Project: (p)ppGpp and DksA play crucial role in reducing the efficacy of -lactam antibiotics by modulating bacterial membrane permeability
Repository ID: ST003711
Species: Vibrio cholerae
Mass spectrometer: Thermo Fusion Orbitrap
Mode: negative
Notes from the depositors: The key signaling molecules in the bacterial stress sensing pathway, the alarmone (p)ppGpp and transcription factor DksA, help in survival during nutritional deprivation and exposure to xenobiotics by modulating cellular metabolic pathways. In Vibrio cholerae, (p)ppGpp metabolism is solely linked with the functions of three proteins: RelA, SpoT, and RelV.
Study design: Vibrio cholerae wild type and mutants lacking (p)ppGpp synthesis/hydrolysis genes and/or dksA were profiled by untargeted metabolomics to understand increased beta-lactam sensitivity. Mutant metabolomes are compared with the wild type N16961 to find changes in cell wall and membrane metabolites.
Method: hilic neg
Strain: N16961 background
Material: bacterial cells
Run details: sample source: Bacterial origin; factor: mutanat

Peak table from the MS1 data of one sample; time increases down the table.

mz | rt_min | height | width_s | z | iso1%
508.803 | 20.04 | 4.8e3 | 21 | - | -
370.815 | 20.07 | 1.8e4 | 83 | - | -
310.851 | 20.07 | 1.8e4 | 96 | - | -
394.859 | 20.10 | 1.5e4 | 57 | - | -
566.704 | 20.10 | 8.5e3 | 51 | - | -
151.051 | 20.10 | 4.9e3 | 21 | - | -
236.919 | 20.13 | 2.1e4 | 85 | - | -
452.818 | 20.13 | 5.0e3 | 12 | - | -
160.968 | 20.13 | 4.9e3 | 58 | - | -
157.123 | 20.16 | 3.6e4 | 71 | - | -
252.893 | 20.16 | 3.6e4 | 90 | - | -
408.771 | 20.16 | 1.3e4 | 74 | - | -
408.828 | 20.16 | 1.1e4 | 73 | - | -
312.849 | 20.16 | 8.3e3 | 92 | - | -
492.772 | 20.16 | 6.0e3 | 71 | - | -
212.874 | 20.18 | 1.6e4 | 112 | - | -
318.864 | 20.18 | 1.2e4 | 73 | - | -
432.815 | 20.18 | 1.1e4 | 71 | - | -
416.841 | 20.18 | 8.8e3 | 41 | - | -
78.919 | 20.18 | 6.7e3 | 275 | - | -
294.877 | 20.18 | 6.0e3 | 71 | - | -
542.725 | 20.18 | 5.7e3 | 48 | - | -
444.748 | 20.18 | 5.6e3 | 78 | - | -
434.814 | 20.18 | 5.2e3 | 30 | - | -
94.980 | 20.21 | 2.2e4 | 83 | - | -
490.774 | 20.21 | 9.6e3 | 76 | - | -
135.895 | 20.21 | 8.0e3 | 121 | - | -
470.790 | 20.21 | 6.6e3 | 51 | - | -
334.838 | 20.24 | 2.4e4 | 73 | - | -
160.949 | 20.24 | 2.2e4 | 87 | - | -
272.856 | 20.24 | 1.9e4 | 140 | - | -
298.881 | 20.24 | 5.2e3 | 87 | - | -
296.882 | 20.27 | 2.0e4 | 85 | - | -
254.891 | 20.27 | 8.3e3 | 73 | - | -
484.758 | 20.27 | 7.5e3 | 80 | - | -
108.021 | 20.27 | 7.0e3 | 51 | - | -
80.917 | 20.27 | 6.9e3 | 122 | - | -
136.941 | 20.27 | 5.4e3 | 103 | - | -
360.312 | 20.30 | 5.3e4 | 9 | 1 | 26
326.825 | 20.30 | 2.5e4 | 78 | - | -
424.802 | 20.30 | 1.1e4 | 92 | - | -
346.297 | 20.30 | 9.4e3 | 9 | - | -
336.837 | 20.30 | 8.2e3 | 82 | - | -
196.983 | 20.30 | 5.9e3 | 50 | - | -
311.296 | 20.30 | 5.2e3 | 110 | - | -
600.702 | 20.30 | 4.7e3 | 62 | - | -
270.859 | 20.33 | 4.4e4 | 133 | - | -
328.817 | 20.33 | 1.6e4 | 113 | - | -
410.769 | 20.33 | 9.3e3 | 73 | - | -
484.701 | 20.33 | 7.7e3 | 73 | - | -
246.872 | 20.33 | 7.2e3 | 128 | - | -
468.727 | 20.33 | 7.1e3 | 87 | - | -
526.769 | 20.33 | 6.9e3 | 98 | - | -
298.862 | 20.33 | 6.0e3 | 85 | - | -
544.722 | 20.33 | 5.9e3 | 94 | - | -
606.723 | 20.33 | 5.2e3 | 11 | - | -
394.794 | 20.33 | 5.1e3 | 60 | - | -
136.892 | 20.36 | 2.2e4 | 126 | - | -
402.756 | 20.36 | 9.8e3 | 74 | - | -
336.818 | 20.36 | 7.5e3 | 37 | - | -
372.794 | 20.36 | 6.3e3 | 85 | - | -
426.801 | 20.36 | 5.9e3 | 105 | - | -
280.909 | 20.36 | 5.1e3 | 46 | - | -
556.636 | 20.36 | 4.8e3 | 27 | - | -
504.722 | 20.36 | 4.7e3 | 57 | - | -
428.792 | 20.39 | 1.0e4 | 113 | - | -
468.792 | 20.39 | 7.4e3 | 96 | - | -
386.781 | 20.39 | 7.4e3 | 74 | - | -
410.826 | 20.39 | 5.7e3 | 69 | - | -
508.746 | 20.39 | 5.7e3 | 73 | - | -
133.950 | 20.39 | 5.1e3 | 82 | - | -
114.980 | 20.42 | 5.4e4 | 90 | - | -
310.794 | 20.42 | 1.9e4 | 64 | - | -
328.823 | 20.42 | 1.2e4 | 98 | - | -
384.727 | 20.42 | 7.3e3 | 94 | - | -
158.970 | 20.45 | 5.6e4 | 92 | - | -
111.020 | 20.45 | 4.9e4 | 9 | - | -
236.861 | 20.45 | 4.2e4 | 89 | - | -
116.959 | 20.45 | 1.5e4 | 85 | - | -
444.766 | 20.45 | 1.5e4 | 96 | - | -
238.859 | 20.45 | 1.0e4 | 58 | - | -
482.761 | 20.45 | 7.4e3 | 105 | - | -
119.025 | 20.45 | 4.8e3 | 43 | - | -
228.848 | 20.48 | 3.1e4 | 98 | - | -
580.681 | 20.48 | 6.2e3 | 64 | - | -
220.887 | 20.51 | 1.5e4 | 73 | - | -
384.784 | 20.51 | 8.8e3 | 92 | - | -
482.703 | 20.51 | 7.3e3 | 83 | - | -
524.772 | 20.51 | 6.8e3 | 83 | - | -
296.817 | 20.51 | 6.3e3 | 57 | - | -
434.795 | 20.51 | 5.0e3 | 55 | - | -
117.955 | 20.54 | 8.7e3 | 113 | - | -
506.805 | 20.54 | 7.1e3 | 98 | - | -
588.751 | 20.54 | 6.7e3 | 69 | - | -
582.678 | 20.54 | 5.8e3 | 80 | - | -
74.962 | 20.57 | 6.9e3 | 129 | - | -
344.931 | 20.57 | 5.3e3 | 14 | - | -
136.923 | 20.60 | 1.4e4 | 105 | - | -
169.877 | 20.60 | 1.3e4 | 16 | - | -
294.820 | 20.60 | 1.1e4 | 80 | - | -
